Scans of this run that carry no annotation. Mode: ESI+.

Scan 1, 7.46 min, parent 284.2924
m/z	Intensity
89.063	0.29
109.104	0.14
199.073	0.24
214.254	0.18
265.252	0.16
282.274	0.18
284.292	1.00

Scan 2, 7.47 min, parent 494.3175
m/z	Intensity
111.072	0.11
146.978	0.07
177.100	0.07
219.117	0.09
241.217	0.07
283.265	1.00
283.302	0.08
283.998	0.13
284.266	0.28
309.274	0.16
370.261	0.10
419.234	0.08
491.320	0.07
494.312	0.38

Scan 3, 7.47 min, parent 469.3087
m/z	Intensity
98.983	0.03
109.099	0.04
163.143	0.04
194.941	0.03
267.139	0.03
281.098	0.03
309.284	0.06
324.799	0.04
368.128	0.04
394.179	0.04
466.367	0.05
466.536	0.04
467.285	0.04
469.316	1.00

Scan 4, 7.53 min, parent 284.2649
m/z	Intensity
121.063	0.20
187.177	0.27
192.842	0.21
214.050	0.25
221.871	0.18
224.204	0.17
241.013	0.17
242.248	0.39
242.284	0.15
243.249	0.18
259.893	0.43
261.182	0.25
281.087	0.25
284.265	1.00

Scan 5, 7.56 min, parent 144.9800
m/z	Intensity
121.965	1.00
123.964	0.03
131.961	0.28
144.981	0.30

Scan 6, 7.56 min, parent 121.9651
m/z	Intensity
121.965	1.00

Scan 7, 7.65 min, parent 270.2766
m/z	Intensity
85.101	0.04
167.105	0.04
189.112	0.03
220.008	0.04
226.222	0.03
250.218	0.03
270.279	1.00

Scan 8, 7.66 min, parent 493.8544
m/z	Intensity
89.058	1.00
124.081	0.24
133.085	0.36
166.096	0.31
177.115	0.53
209.220	0.28
232.132	0.60
239.232	0.28
276.129	0.27
283.260	0.68
373.232	0.24
385.245	0.26
388.784	0.28
485.341	0.40

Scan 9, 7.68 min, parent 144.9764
m/z	Intensity
121.965	1.00
122.968	0.04
131.960	0.31

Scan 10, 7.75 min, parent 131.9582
m/z	Intensity
86.098	0.10
121.965	1.00
122.021	0.06
131.962	0.36

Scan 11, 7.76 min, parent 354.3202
m/z	Intensity
75.025	0.07
77.003	0.11
99.062	0.23
101.043	0.07
173.908	0.08
229.204	0.11
308.805	0.07
310.315	0.11
313.293	0.11
331.299	1.00
332.305	0.28
336.310	0.11
351.314	0.08
354.319	0.51

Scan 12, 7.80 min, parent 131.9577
m/z	Intensity
86.095	0.09
107.949	0.08
109.079	0.05
118.900	0.07
121.965	1.00

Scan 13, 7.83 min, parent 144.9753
m/z	Intensity
121.965	1.00
122.968	0.03
123.963	0.03
131.960	0.29

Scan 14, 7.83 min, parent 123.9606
m/z	Intensity
105.032	0.07
123.962	1.00

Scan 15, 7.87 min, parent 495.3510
m/z	Intensity
81.072	0.13
89.058	0.53
95.083	0.12
98.980	0.14
131.070	0.16
133.084	0.50
171.137	0.22
177.113	0.27
221.144	0.12
311.297	1.00
312.303	0.17
455.998	0.18
492.541	0.16
493.247	0.24

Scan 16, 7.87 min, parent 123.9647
m/z	Intensity
83.065	0.13
106.954	0.08
123.963	1.00

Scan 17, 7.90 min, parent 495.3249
m/z	Intensity
87.033	0.03
89.056	0.05
124.076	0.04
133.083	0.13
155.099	0.06
177.110	0.12
199.123	0.05
210.120	0.04
284.812	0.03
309.665	0.04
311.292	0.51
312.296	0.18
493.368	0.04
495.323	1.00

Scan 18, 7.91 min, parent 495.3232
m/z	Intensity
89.058	0.12
133.086	0.05
156.067	0.03
169.083	0.04
175.093	0.04
177.110	0.05
219.130	0.03
229.053	0.04
267.270	0.09
311.295	0.47
312.299	0.12
325.287	0.05
391.261	0.04
495.323	1.00

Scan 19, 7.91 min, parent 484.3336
m/z	Intensity
89.056	0.21
109.098	0.23
166.091	0.18
177.115	0.14
181.128	0.10
267.269	0.14
311.216	0.12
311.292	1.00
312.295	0.31
389.122	0.10
465.358	0.10
481.264	0.10
481.361	0.26
482.308	0.10

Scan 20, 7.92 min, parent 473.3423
m/z	Intensity
89.059	0.49
95.084	0.08
133.086	0.27
171.103	0.06
177.110	0.22
199.139	0.07
309.181	0.06
311.292	1.00
312.158	0.07
312.296	0.27
324.338	0.06
363.169	0.09
401.233	0.06
471.333	0.33

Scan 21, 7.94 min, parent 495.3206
m/z	Intensity
80.055	0.04
95.015	0.04
127.836	0.05
162.901	0.04
203.988	0.05
221.140	0.04
231.236	0.07
311.292	0.11
312.288	0.05
351.200	0.07
352.705	0.04
465.365	0.04
469.367	0.06
495.321	1.00

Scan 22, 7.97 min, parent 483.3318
m/z	Intensity
149.139	0.10
175.131	0.07
190.944	0.10
237.202	0.08
244.291	0.07
245.224	0.08
289.196	0.07
311.292	0.16
312.183	0.06
313.307	0.07
465.312	0.09
481.237	0.08
481.393	0.09
483.332	1.00

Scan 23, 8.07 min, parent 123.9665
m/z	Intensity
82.064	0.04
83.059	0.03
121.963	0.05
123.963	1.00

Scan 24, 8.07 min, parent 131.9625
m/z	Intensity
86.096	0.11
121.964	1.00
127.970	0.05
131.962	0.22

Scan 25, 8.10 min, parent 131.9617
m/z	Intensity
86.098	0.12
121.966	1.00
131.958	0.05

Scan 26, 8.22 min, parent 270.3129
m/z	Intensity
95.082	0.07
111.115	0.05
178.966	0.05
205.069	0.08
214.870	0.07
227.163	0.13
252.076	0.08
270.315	1.00

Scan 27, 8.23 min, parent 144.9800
m/z	Intensity
121.965	1.00
122.969	0.03
131.960	0.35
144.981	0.34

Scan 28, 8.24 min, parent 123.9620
m/z	Intensity
81.058	0.05
83.059	0.10
123.963	1.00

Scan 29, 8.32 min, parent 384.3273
m/z	Intensity
149.132	0.03
189.804	0.03
251.235	0.03
313.287	0.03
338.343	0.26
341.188	0.03
344.333	0.03
382.323	0.03
384.327	1.00

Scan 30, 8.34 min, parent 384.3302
m/z	Intensity
121.099	0.03
152.150	0.03
181.206	0.03
265.139	0.03
325.209	0.03
327.275	0.04
332.962	0.03
338.342	0.21
338.378	0.04
339.346	0.04
370.366	0.03
382.302	0.03
382.404	0.03
384.329	1.00

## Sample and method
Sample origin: Homo sapiens
Mass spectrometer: maXis impact HD
Method: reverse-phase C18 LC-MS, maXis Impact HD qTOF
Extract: 90% ethanol-water
Material: stool (fecal swab)
Data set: American Gut Phase 1 - Metabolomics
Repository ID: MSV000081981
